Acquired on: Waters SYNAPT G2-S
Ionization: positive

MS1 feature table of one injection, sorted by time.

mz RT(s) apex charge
203.223 34 5.3e3 -
288.921 38 2.1e3 -
203.053 46 1.5e5 1
144.102 46 2.3e4 1
118.086 46 2.0e4 1
365.105 46 9.6e3 -
158.118 51 2.0e4 -
102.092 51 3.5e3 -
135.003 54 3.3e3 -
120.081 59 1.9e4 1
103.055 59 2.6e3 -
210.050 59 2.4e3 -
173.079 59 2.3e3 -
166.086 59 2.1e3 -
188.071 62 2.3e4 1
261.131 62 2.2e4 -
146.060 62 1.3e4 1
349.183 62 1.1e4 1
393.209 62 8.0e3 1
217.105 62 7.6e3 -
144.081 62 4.4e3 -
232.155 62 4.0e3 -
118.065 62 3.8e3 1
215.972 62 3.2e3 -
233.982 62 2.7e3 1
157.084 62 2.1e3 -
113.940 62 2.1e3 -
154.967 62 2.1e3 -
305.157 66 4.0e4 1
131.930 66 2.4e3 -
114.984 74 5.2e3 1
141.959 79 8.4e3 -
155.003 79 4.1e3 -
174.034 79 2.4e3 -
113.976 82 2.1e3 -
209.964 87 3.4e3 1
191.941 90 5.4e3 -
287.941 90 2.9e3 1
113.964 110 1.2e4 -
349.183 115 2.6e4 1
120.081 115 1.3e4 1
173.079 115 4.1e3 -
393.209 122 6.3e4 1
217.105 122 6.6e3 -
371.227 122 5.3e3 -
437.235 127 1.7e5 1
188.071 127 2.8e4 1
146.060 127 1.3e4 1
415.253 127 1.3e4 1
261.131 127 5.8e3 -
144.081 127 5.4e3 -
118.066 127 4.7e3 -
157.084 127 2.8e3 -
481.261 130 1.2e5 -
476.305 130 6.0e3 -
195.036 130 5.7e3 -
460.283 130 2.6e3 -
197.128 130 2.0e3 -
349.183 135 1.0e5 -
525.287 135 9.5e4 -
225.110 135 4.9e3 1
527.292 135 4.0e3 -
215.126 135 3.9e3 -
151.033 138 1.7e4 -
296.152 138 9.3e3 -
437.235 146 3.2e4 -
481.261 155 3.5e4 1
209.078 155 9.6e3 1
459.279 155 3.1e3 -
525.287 166 3.1e4 -
784.390 166 2.3e3 -
239.089 178 3.8e3 -
273.167 186 2.1e3 -
229.141 202 2.1e3 -
241.104 206 9.8e3 -
239.089 211 2.3e3 -
236.939 230 2.4e3 -
185.115 242 4.3e3 -
241.069 250 2.4e3 -
179.064 258 2.0e5 -
211.094 267 1.0e4 1
227.059 267 9.9e3 1
198.034 267 9.0e3 -
283.050 267 8.6e3 -
233.076 267 6.9e3 -
320.001 267 6.0e3 -
139.007 267 4.9e3 -
243.031 267 3.8e3 -
155.987 267 3.4e3 -
209.049 267 2.7e3 -
140.068 267 2.6e3 -
242.024 267 2.5e3 -
255.120 275 1.3e4 1
190.933 278 7.6e3 -
247.144 278 2.0e3 -
208.944 283 3.3e3 -
218.928 283 2.7e3 -
195.912 290 8.0e3 -
112.956 303 2.6e3 -
130.967 306 2.4e3 -
152.017 311 2.1e4 -
137.988 311 8.0e3 -
233.115 311 3.0e3 1
250.933 314 2.0e3 -
151.922 318 2.5e3 -
250.900 318 2.4e3 -
233.078 323 2.8e3 1
245.894 326 3.5e3 -
755.370 331 8.6e3 2
268.910 331 7.0e3 -
755.118 331 6.2e3 2
167.917 334 2.8e3 -
233.079 342 3.1e3 -
714.694 346 2.5e3 3
725.518 351 4.2e3 -
725.687 351 3.5e3 -
715.043 351 3.3e3 -
715.200 354 4.3e3 -
714.865 354 2.0e3 -
748.251 362 1.0e4 -
748.127 362 5.3e3 -
748.622 367 1.3e4 -
748.373 367 1.3e4 -
714.872 367 5.5e3 -
823.856 371 3.9e3 -
809.032 371 2.9e3 -
813.748 374 1.2e4 -
849.782 374 1.2e4 -
847.743 374 1.1e4 -
848.519 374 9.6e3 -
849.600 374 8.9e3 -
847.649 374 8.7e3 -
848.833 374 8.5e3 -
849.231 374 8.5e3 2
849.146 374 7.9e3 2
812.883 374 7.7e3 1
849.841 374 7.6e3 -
810.876 374 7.5e3 -
813.093 374 7.4e3 -
811.402 374 6.9e3 1
812.969 374 6.7e3 -
812.794 374 6.6e3 -
848.374 374 6.4e3 1
813.664 374 6.1e3 -
849.872 374 5.9e3 -
848.959 374 5.9e3 -
849.819 374 5.9e3 -
814.404 374 5.8e3 -
814.488 374 5.7e3 -
849.280 374 5.4e3 -
812.830 374 5.4e3 1
813.534 374 5.2e3 -
846.918 374 5.0e3 2
812.314 374 4.9e3 -
846.978 374 4.6e3 -
846.847 374 4.5e3 -
849.062 374 4.3e3 -
811.965 374 3.9e3 -
813.220 374 3.8e3 -
810.310 374 3.8e3 1
811.708 374 3.6e3 -
811.138 374 3.6e3 -
847.017 374 3.4e3 -
849.432 374 3.4e3 -
847.328 374 3.2e3 -
849.415 374 3.0e3 -
847.967 374 2.6e3 -
814.621 374 2.5e3 -
269.135 379 8.0e4 1
229.143 379 2.6e4 -
171.102 379 4.2e3 -
848.822 383 2.8e3 1
703.572 388 3.1e3 1
828.552 391 3.1e3 -
811.611 400 2.8e3 -
673.226 403 4.4e3 -
213.146 417 1.2e4 -
828.540 417 2.5e3 -
140.068 425 2.0e3 -
261.109 429 2.5e4 1
477.284 429 3.0e3 -
499.295 429 2.8e3 -
462.277 437 5.3e3 -
484.290 437 4.2e3 -
440.265 437 4.1e3 -
277.141 441 2.2e3 -
288.290 446 1.1e6 1
310.271 446 2.8e4 -
332.315 446 6.7e3 -
535.323 449 6.4e3 2
469.285 449 4.3e3 -
601.364 449 3.2e3 -
623.378 449 2.6e3 -
167.994 454 3.8e4 -
271.188 454 7.4e3 -
302.268 454 3.8e3 -
586.357 458 5.2e3 -
566.322 461 1.1e4 -
286.274 461 4.7e3 -
270.279 461 4.0e3 -
